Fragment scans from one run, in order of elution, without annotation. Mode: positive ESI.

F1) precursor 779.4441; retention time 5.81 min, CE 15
LARGE [> 50 %] | 70.0657 117.9853 155.0829 319.2102 434.7397 478.9173 558.8018 619.8971 674.1280 696.3853 728.3532 733.9858 765.8477 776.0227

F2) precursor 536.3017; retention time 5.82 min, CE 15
LARGE [> 50 %] | 536.3037
MEDIUM [10–50 %] | 225.0836 324.1531 423.2173
SMALL [≤ 10 %] | 179.0750 278.1500 306.1447 323.1713 325.1584 377.2185 424.2186 424.2269 436.9163 508.4459

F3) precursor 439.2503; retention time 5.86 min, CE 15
LARGE [> 50 %] | 133.0889 177.1114 200.8956 227.8516 298.1876 304.8947 322.2475 330.2690 352.3507 374.9566 375.1925 422.4110 429.7331 431.7878

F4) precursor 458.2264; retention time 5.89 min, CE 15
LARGE [> 50 %] | 225.1625 247.0960 251.1817 293.1920 318.2271 335.2382 365.7595 400.1916 454.1822
MEDIUM [10–50 %] | 202.1053 268.7579 424.8636 445.3553 450.7291

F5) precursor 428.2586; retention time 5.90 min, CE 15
LARGE [> 50 %] | 122.1037 156.0914 217.1259 299.7879 317.8548 325.7164 333.6597 361.1113 363.1784
MEDIUM [10–50 %] | 158.9679 193.0840 227.0828 272.8680 364.8170

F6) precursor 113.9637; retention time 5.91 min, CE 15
LARGE [> 50 %] | 51.1828 74.4015

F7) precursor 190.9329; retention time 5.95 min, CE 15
LARGE [> 50 %] | 105.0018 107.0505 121.0509 168.0959
MEDIUM [10–50 %] | 100.9311 114.9579 121.0636 132.9032 135.0434 141.9592 162.0497

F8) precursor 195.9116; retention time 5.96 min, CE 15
LARGE [> 50 %] | 72.9371 83.0861 113.9640 142.0800 182.0836
MEDIUM [10–50 %] | 74.9377 76.9333 96.9609 107.0488 149.1089 156.8881 168.0899 170.0941 188.2055

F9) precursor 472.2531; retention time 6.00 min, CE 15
LARGE [> 50 %] | 472.2535

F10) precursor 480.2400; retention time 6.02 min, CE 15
LARGE [> 50 %] | 126.0244 480.2460
MEDIUM [10–50 %] | 126.0185 133.1026 147.1169 169.1021 187.0468 213.1650 227.1431 319.2406 323.2401 404.2147 458.2275 462.2708

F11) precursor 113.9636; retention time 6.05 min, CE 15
LARGE [> 50 %] | 89.9301

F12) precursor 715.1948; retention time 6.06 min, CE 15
LARGE [> 50 %] | 547.2483 564.3069 575.5086 617.6141
MEDIUM [10–50 %] | 188.1105 513.2642 518.2246 536.2224 560.2587 575.4950 623.3146 653.1545 701.9656 702.0160

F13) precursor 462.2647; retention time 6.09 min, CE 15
LARGE [> 50 %] | 105.0708 126.0210 135.0792 143.0855 169.1036 185.1313 225.1586 225.1632 227.1458 319.2397 371.0004 412.9930 435.5171 462.2658

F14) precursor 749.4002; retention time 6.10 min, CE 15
LARGE [> 50 %] | 520.7157 640.3221 650.4705 704.4013 739.7318 742.3492 744.4014
MEDIUM [10–50 %] | 346.2219 629.5947 637.4043 645.9979 743.7500 747.1888 747.2606

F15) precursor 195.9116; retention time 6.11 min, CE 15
LARGE [> 50 %] | 70.9418 89.9396 113.9625 128.0633 141.8942 142.1641 150.0447 152.0618 167.8572 168.0625 180.0886
MEDIUM [10–50 %] | 71.9280 126.9003 153.0743

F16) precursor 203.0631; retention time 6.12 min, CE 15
LARGE [> 50 %] | 81.9396 104.0509 106.0789 128.9104 131.0844 147.9024 188.0410 203.0617
MEDIUM [10–50 %] | 89.0366 105.0722 148.9216 163.0334 189.0319 190.0768

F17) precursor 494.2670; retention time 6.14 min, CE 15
LARGE [> 50 %] | 494.2657
SMALL [≤ 10 %] | 50.0523 106.9489 112.0685 126.0221 233.2039 329.2155 339.1090 344.9669 402.1989 405.7368 429.7267 462.2723 480.2786

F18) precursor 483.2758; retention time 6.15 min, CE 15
LARGE [> 50 %] | 118.0684 129.1012 133.1044 279.6897 293.8204 321.2476 350.7889 385.2729 402.1436 424.7030 454.5514 464.2824
MEDIUM [10–50 %] | 375.1255 475.1907

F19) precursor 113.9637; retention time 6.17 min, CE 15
LARGE [> 50 %] | 103.8610

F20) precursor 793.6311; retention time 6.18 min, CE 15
LARGE [> 50 %] | 86.0965 305.1548 596.7551 716.0687 737.2482 742.9127 764.1115 770.4097 782.0512 790.7096 791.2642
MEDIUM [10–50 %] | 84.0796 110.0712 692.8731

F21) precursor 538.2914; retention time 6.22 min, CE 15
LARGE [> 50 %] | 538.2925
SMALL [≤ 10 %] | 148.0030

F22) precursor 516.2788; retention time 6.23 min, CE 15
LARGE [> 50 %] | 516.2829
MEDIUM [10–50 %] | 125.0706 129.0718 133.0854 143.0451 147.1171 157.0996 292.2823 313.2580 320.9908 358.9754 386.1125 476.4916 501.3019

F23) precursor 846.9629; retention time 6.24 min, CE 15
LARGE [> 50 %] | 84.0441 84.0802 120.0804 136.0751 713.0231 736.2242 776.7731 788.5733 808.7767 814.3303 816.6489 824.9094 831.1561
MEDIUM [10–50 %] | 713.9630

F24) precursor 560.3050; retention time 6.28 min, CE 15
LARGE [> 50 %] | 560.3052
SMALL [≤ 10 %] | 54.8985 56.9152 57.9287 68.8799 70.9400 75.9571 77.0460 81.1123 82.0285 88.9575 94.8849 199.0554 238.1327

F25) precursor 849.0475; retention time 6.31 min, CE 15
LARGE [> 50 %] | 84.0443 120.0818 129.1015 136.0748 184.0723 772.7580 773.6005 779.2955 785.4863 791.6576 808.0372 810.5680 836.6751 844.5116

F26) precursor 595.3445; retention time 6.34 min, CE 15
LARGE [> 50 %] | 470.2621 595.3448
MEDIUM [10–50 %] | 122.8422 166.0857 345.1765 345.1832 346.1819 471.2642
SMALL [≤ 10 %] | 89.9453 148.9897 180.1017 188.0372 285.1572 343.1631

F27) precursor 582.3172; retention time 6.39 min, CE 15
LARGE [> 50 %] | 155.0654 567.1829 582.3131
MEDIUM [10–50 %] | 98.0590 276.1340 315.1775 374.2063 437.2022 515.7698 538.7847 542.3178 549.7455 553.1949 574.9859

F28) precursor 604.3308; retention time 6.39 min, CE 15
LARGE [> 50 %] | 604.3292
MEDIUM [10–50 %] | 191.0614 197.9531 545.1895 558.3740 566.1766
SMALL [≤ 10 %] | 89.0611 120.0814 284.0555 297.2131 299.0994 419.0639 478.7377 513.1631

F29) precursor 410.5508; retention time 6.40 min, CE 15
LARGE [> 50 %] | 184.0698 191.1442 319.1968 396.3178
MEDIUM [10–50 %] | 148.0764 162.1359 173.1306 181.0482 245.8857 250.0483 267.1765 323.0441 354.1798 367.1959

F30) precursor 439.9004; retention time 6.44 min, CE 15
LARGE [> 50 %] | 111.0712
MEDIUM [10–50 %] | 159.1153 165.9383 187.1525 219.1180 229.1623 361.0011 434.1779 439.9012
SMALL [≤ 10 %] | 123.1182 136.0793 185.1349 242.1561 290.8791

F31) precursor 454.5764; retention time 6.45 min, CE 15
LARGE [> 50 %] | 145.0999 400.3209
MEDIUM [10–50 %] | 97.0046 111.0812 169.1033 185.1012 185.8633 191.1381 247.1315 275.1613 378.7053 382.4687 409.3033 413.2722

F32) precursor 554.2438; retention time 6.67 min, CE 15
LARGE [> 50 %] | 554.2424
MEDIUM [10–50 %] | 500.2089 518.2213 536.2310 537.2360
SMALL [≤ 10 %] | 205.9783 501.2078 501.2202 519.2183 519.2305 520.2215 536.2004 538.2283 538.2401

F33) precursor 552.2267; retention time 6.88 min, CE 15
LARGE [> 50 %] | 552.2255
MEDIUM [10–50 %] | 488.2120 513.3132 534.2147 535.2157
SMALL [≤ 10 %] | 441.9575 500.2123 506.2230 511.2903 514.3210 516.2036 518.2250 536.2189 536.2346

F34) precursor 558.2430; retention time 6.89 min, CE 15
LARGE [> 50 %] | 558.2429
SMALL [≤ 10 %] | 69.0718 257.9278 346.7556 506.1903 516.2086 518.2009 518.2273 520.1976 540.2307 540.2393 541.2385 551.2021 554.2654

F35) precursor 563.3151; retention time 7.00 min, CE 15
LARGE [> 50 %] | 563.3152
SMALL [≤ 10 %] | 181.0994 208.2144 320.1976 463.1964 473.4437 479.6988 525.2740 525.2865 525.3182 540.2014 542.7731 552.1895 554.1850

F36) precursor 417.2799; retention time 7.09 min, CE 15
LARGE [> 50 %] | 417.2793
SMALL [≤ 10 %] | 105.0705 119.0851 133.0995 157.0972 159.1203 233.1302 249.1684 270.1108 399.2673 402.6860

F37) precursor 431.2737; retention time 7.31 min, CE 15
LARGE [> 50 %] | 431.2733
SMALL [≤ 10 %] | 133.0993 146.0583 159.1175 225.1247 226.7532 237.0932 272.0460 298.2257 321.9803 346.7253 372.1929 394.1299 413.2437

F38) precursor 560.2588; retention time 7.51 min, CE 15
LARGE [> 50 %] | 560.2587
SMALL [≤ 10 %] | 184.0734 462.2646 500.2088 518.2165 536.2308 542.2474 543.2493 544.1789 554.2416

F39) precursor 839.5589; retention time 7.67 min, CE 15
LARGE [> 50 %] | 184.0738 685.4062 800.4208
MEDIUM [10–50 %] | 124.9998 127.1147 175.0773 297.2147 339.2617 347.2141 507.0956 561.2541 605.3719 661.8649 721.1032

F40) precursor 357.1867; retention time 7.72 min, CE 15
LARGE [> 50 %] | 357.1870
SMALL [≤ 10 %] | 100.8806

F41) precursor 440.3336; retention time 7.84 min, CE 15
LARGE [> 50 %] | 85.0293 95.0841 105.0687 117.0713 119.0858 131.1616 142.0773 175.1473 186.1365 253.1311 349.6576 431.3281 440.3396
MEDIUM [10–50 %] | 67.0535

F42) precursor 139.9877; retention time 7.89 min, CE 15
LARGE [> 50 %] | 98.9613 115.0539
MEDIUM [10–50 %] | 100.9570

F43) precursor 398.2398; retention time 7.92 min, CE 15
LARGE [> 50 %] | 398.2393

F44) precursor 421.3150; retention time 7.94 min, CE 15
LARGE [> 50 %] | 376.2575
MEDIUM [10–50 %] | 145.1010 293.1856 377.2606
SMALL [≤ 10 %] | 124.9996 173.1310 184.0753 193.8994 293.1738 302.1869 380.9999 407.2875 414.1214 421.3094

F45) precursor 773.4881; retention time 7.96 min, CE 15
LARGE [> 50 %] | 184.0727
MEDIUM [10–50 %] | 86.0973 181.1024 301.0794 384.7705 398.2373 403.2269 445.0139 501.9719 614.9398 649.3501 741.0752 758.3429 759.9010

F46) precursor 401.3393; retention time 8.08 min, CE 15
LARGE [> 50 %] | 105.0704 107.0899 159.1192 255.2082 257.2246 401.3381
MEDIUM [10–50 %] | 79.0533 81.0692 147.1169 149.1317 173.1323 256.2157 273.2256 355.1975

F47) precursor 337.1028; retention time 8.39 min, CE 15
LARGE [> 50 %] | 107.0900 115.0551 119.0860 133.8977 174.0969 183.0828 207.1173 265.1900 298.9506 299.9465
MEDIUM [10–50 %] | 167.0821 221.1384 235.1635 265.1969

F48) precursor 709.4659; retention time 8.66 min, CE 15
LARGE [> 50 %] | 709.4659
SMALL [≤ 10 %] | 184.0727

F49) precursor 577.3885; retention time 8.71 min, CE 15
LARGE [> 50 %] | 577.3885

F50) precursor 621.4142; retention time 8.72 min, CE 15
LARGE [> 50 %] | 621.4141

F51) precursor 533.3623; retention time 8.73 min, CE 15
LARGE [> 50 %] | 533.3623

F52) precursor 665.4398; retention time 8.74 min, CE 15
LARGE [> 50 %] | 665.4404
SMALL [≤ 10 %] | 184.0741 305.9795

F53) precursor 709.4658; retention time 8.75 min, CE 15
LARGE [> 50 %] | 709.4659
MEDIUM [10–50 %] | 184.0730
SMALL [≤ 10 %] | 86.0964 125.0004 185.0756

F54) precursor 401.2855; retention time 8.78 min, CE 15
LARGE [> 50 %] | 401.2855

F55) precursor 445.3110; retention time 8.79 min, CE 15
LARGE [> 50 %] | 445.3106

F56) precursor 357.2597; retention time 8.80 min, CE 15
LARGE [> 50 %] | 357.2590

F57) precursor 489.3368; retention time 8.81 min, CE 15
LARGE [> 50 %] | 489.3365
SMALL [≤ 10 %] | 162.0505 398.7140

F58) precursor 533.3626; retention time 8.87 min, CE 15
LARGE [> 50 %] | 533.3625
SMALL [≤ 10 %] | 139.1091 165.0433 184.0740 422.2587 475.2686 475.2799 476.2708

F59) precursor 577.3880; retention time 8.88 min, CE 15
LARGE [> 50 %] | 577.3885
SMALL [≤ 10 %] | 146.1083 156.9204 184.0731 185.0773 249.9985 344.1903 435.3025 435.3114 439.3000 439.3412 449.9372 538.2498 539.2071

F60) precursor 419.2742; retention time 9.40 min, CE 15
LARGE [> 50 %] | 419.2734
SMALL [≤ 10 %] | 91.0564 122.9752 125.0002 139.1140 147.1141 153.0030 157.0976 184.0682 184.0733 215.1845 293.1358 376.2550 404.2544

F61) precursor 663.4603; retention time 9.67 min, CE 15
LARGE [> 50 %] | 663.4610
MEDIUM [10–50 %] | 184.0729
SMALL [≤ 10 %] | 86.0965 125.0005 185.0767

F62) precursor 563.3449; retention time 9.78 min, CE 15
LARGE [> 50 %] | 563.3459
MEDIUM [10–50 %] | 425.3239
SMALL [≤ 10 %] | 85.0280 184.0749 402.9390 426.3223 426.3335 431.2195 433.2832 445.2343 489.2260 504.2513 505.2560 546.3423

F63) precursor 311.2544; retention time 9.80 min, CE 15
LARGE [> 50 %] | 311.2543
SMALL [≤ 10 %] | 91.0561 147.1178 169.0763 170.9778 184.1270 196.1225 210.0809 225.0996 226.1101 238.1324 255.0427 255.1839 296.1585

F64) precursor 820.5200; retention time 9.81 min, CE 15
LARGE [> 50 %] | 761.4473 820.5196
MEDIUM [10–50 %] | 184.0730 762.4496 763.4496
SMALL [≤ 10 %] | 86.0964 124.9988 313.2726 599.5027 637.4536 638.4577

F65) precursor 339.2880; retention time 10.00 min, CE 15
LARGE [> 50 %] | 79.0548 135.1157 212.1033 300.1928 339.2867
MEDIUM [10–50 %] | 131.0753 131.0844 187.1205 189.1129 215.0626 280.2795 283.1535 295.1626 324.2636

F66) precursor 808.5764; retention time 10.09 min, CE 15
LARGE [> 50 %] | 184.0733 808.5750
MEDIUM [10–50 %] | 86.0963 624.4957 624.5067 748.4929 749.4995
SMALL [≤ 10 %] | 124.9990 146.9816 185.0759 602.5181 623.4898 625.5029 625.5178

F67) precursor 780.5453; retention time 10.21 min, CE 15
LARGE [> 50 %] | 780.5450
MEDIUM [10–50 %] | 184.0729 575.4995 597.4810 598.4839 721.4720 722.4765
SMALL [≤ 10 %] | 86.0961 146.9815 465.2354 576.5030 577.5067 599.4935 723.4767

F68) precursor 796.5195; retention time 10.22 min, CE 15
LARGE [> 50 %] | 737.4449 796.5190
MEDIUM [10–50 %] | 184.0734 738.4480
SMALL [≤ 10 %] | 86.0964 162.9551 575.4951 738.4596 739.4476 740.4457

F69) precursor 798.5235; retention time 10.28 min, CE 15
LARGE [> 50 %] | 738.4481 739.4499 798.5232
MEDIUM [10–50 %] | 737.4457 740.4495 796.5171
SMALL [≤ 10 %] | 86.0966 184.0723 576.5027 614.4479 614.4579 615.4521

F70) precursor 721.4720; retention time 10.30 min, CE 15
LARGE [> 50 %] | 597.4792 721.4726
MEDIUM [10–50 %] | 146.9820 575.4912 576.5021 598.4800 599.4861
SMALL [≤ 10 %] | 575.5061 663.3553

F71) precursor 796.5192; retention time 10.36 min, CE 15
LARGE [> 50 %] | 796.5187
MEDIUM [10–50 %] | 737.4459 738.4486
SMALL [≤ 10 %] | 86.0959 162.9548 184.0733 575.5049 576.4979 576.5120 613.4492 739.4367 739.4559

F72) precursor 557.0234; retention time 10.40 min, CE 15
LARGE [> 50 %] | 87.0440 167.2094 188.7797 241.2655 254.1422 271.7800 337.0752 345.3805 417.9070 476.1809 485.2641 487.4880 504.0764 516.7890

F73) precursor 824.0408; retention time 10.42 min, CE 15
LARGE [> 50 %] | 790.4733 790.9797
MEDIUM [10–50 %] | 124.9993 184.0726 544.0070 693.9442 764.4760 765.4726 782.4916 783.4979 790.4929 791.0037 791.4915 824.0457

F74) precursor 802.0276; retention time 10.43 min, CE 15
LARGE [> 50 %] | 802.0195
MEDIUM [10–50 %] | 184.0708 184.0759 435.2610 552.3337 621.4825 661.4447 760.4769 760.4894 768.4614 768.9773 769.4762 793.5151 794.0087

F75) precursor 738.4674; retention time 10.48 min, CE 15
LARGE [> 50 %] | 738.4626
MEDIUM [10–50 %] | 599.5027 600.5071
SMALL [≤ 10 %] | 86.0951 157.1006 184.0728 313.2724 452.2628 469.2775 600.4893 663.0198 672.4440 701.2485 712.2135

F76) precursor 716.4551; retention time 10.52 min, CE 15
LARGE [> 50 %] | 716.4536
MEDIUM [10–50 %] | 83.0843 184.0715 205.1990 385.1624 415.2682 447.9333 554.6654 575.4916 576.5076 650.9112 678.4698 682.4151 687.6496

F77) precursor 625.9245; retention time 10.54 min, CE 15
LARGE [> 50 %] | 51.0724 102.0501 127.0160 135.0881 375.1948 377.2134 395.0785 417.1442 421.2389 471.1119 490.5600 513.1514 613.3201 617.9202

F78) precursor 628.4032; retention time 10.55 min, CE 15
LARGE [> 50 %] | 628.4022
SMALL [≤ 10 %] | 133.0159 264.0454 340.7970 399.8969 446.4348 466.5640 478.2701 528.3152 538.6882 589.2763 599.0166 604.5099 625.2419

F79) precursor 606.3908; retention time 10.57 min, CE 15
LARGE [> 50 %] | 606.3889
SMALL [≤ 10 %] | 355.0617 379.1955 403.1999 421.2246 433.2581 558.3250 565.8713 568.4367 575.6494 581.8013 591.6984 598.3303 603.3034

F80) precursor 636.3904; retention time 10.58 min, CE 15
LARGE [> 50 %] | 137.0764 337.2775 339.2832 418.2463 601.5040 609.6906 636.3887
MEDIUM [10–50 %] | 107.0885 134.0494 309.2850 340.2888 361.2687 485.7618 609.2219

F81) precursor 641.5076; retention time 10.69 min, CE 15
LARGE [> 50 %] | 641.5077
SMALL [≤ 10 %] | 241.9384 303.2324 312.7718 316.8938 335.3430 337.2741 338.2762 392.1711 533.9080 584.0079 587.5555 622.0488 638.5535

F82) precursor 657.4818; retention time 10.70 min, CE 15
LARGE [> 50 %] | 184.0780 328.8839 351.6813 447.2939 453.2906 543.8234 581.9347 611.7717 657.4738 657.4911
MEDIUM [10–50 %] | 337.2719 379.1839 512.4742 525.2941

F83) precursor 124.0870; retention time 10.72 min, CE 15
LARGE [> 50 %] | 124.0887
MEDIUM [10–50 %] | 80.0481 95.0160

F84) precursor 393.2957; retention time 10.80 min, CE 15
LARGE [> 50 %] | 393.2916 393.2978
MEDIUM [10–50 %] | 53.9668 116.0818 150.0258 209.9607
SMALL [≤ 10 %] | 184.1174 189.1670 198.2355 218.0888 264.0726 281.1721 288.0975 325.7997

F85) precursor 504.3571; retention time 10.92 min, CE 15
LARGE [> 50 %] | 105.9477 157.1228 312.3036 347.1693 353.1581 403.2351 457.8239
MEDIUM [10–50 %] | 169.8997 240.7302 269.0447 361.1879 461.2681

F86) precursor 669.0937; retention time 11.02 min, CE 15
LARGE [> 50 %] | 133.0851 166.0907 232.1315 333.1843 421.2341 492.1288 584.1516 641.6112 647.7227 669.0965
MEDIUM [10–50 %] | 309.7500 372.7621 659.0557 667.3898

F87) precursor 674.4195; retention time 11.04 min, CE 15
LARGE [> 50 %] | 89.0596 117.0918 377.2130 602.8474 617.8202 633.0425 642.5975 647.0487 647.3982 674.4269
MEDIUM [10–50 %] | 133.0823 195.7994 523.7581 669.4128

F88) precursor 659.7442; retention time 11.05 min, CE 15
LARGE [> 50 %] | 637.3610 641.3951 654.0591
MEDIUM [10–50 %] | 421.2389 446.2688 464.3142 534.3382 545.7610 599.6586 603.0403 638.0449 642.0695 643.0929 659.7352

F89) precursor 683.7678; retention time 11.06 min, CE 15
LARGE [> 50 %] | 492.7782 527.3942 627.7261 637.7196 643.0734
MEDIUM [10–50 %] | 166.0648 243.2161 317.2021 327.2007 543.3943 617.6843 658.0840 661.4036 674.2184

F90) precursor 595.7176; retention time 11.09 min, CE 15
LARGE [> 50 %] | 89.0614 133.0872 144.0767 177.1100 397.2049 421.2390 506.6183 573.3405 595.7183
MEDIUM [10–50 %] | 177.0996 441.3113 473.3040 560.3020 585.2875

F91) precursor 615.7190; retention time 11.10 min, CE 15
LARGE [> 50 %] | 89.0609 605.2228
MEDIUM [10–50 %] | 57.9171 185.1357 264.2708 414.7605 551.6620 568.3577 570.3242 577.6761 593.6818 594.0112 604.0642 615.7182

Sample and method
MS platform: Waters SYNAPT G2-S
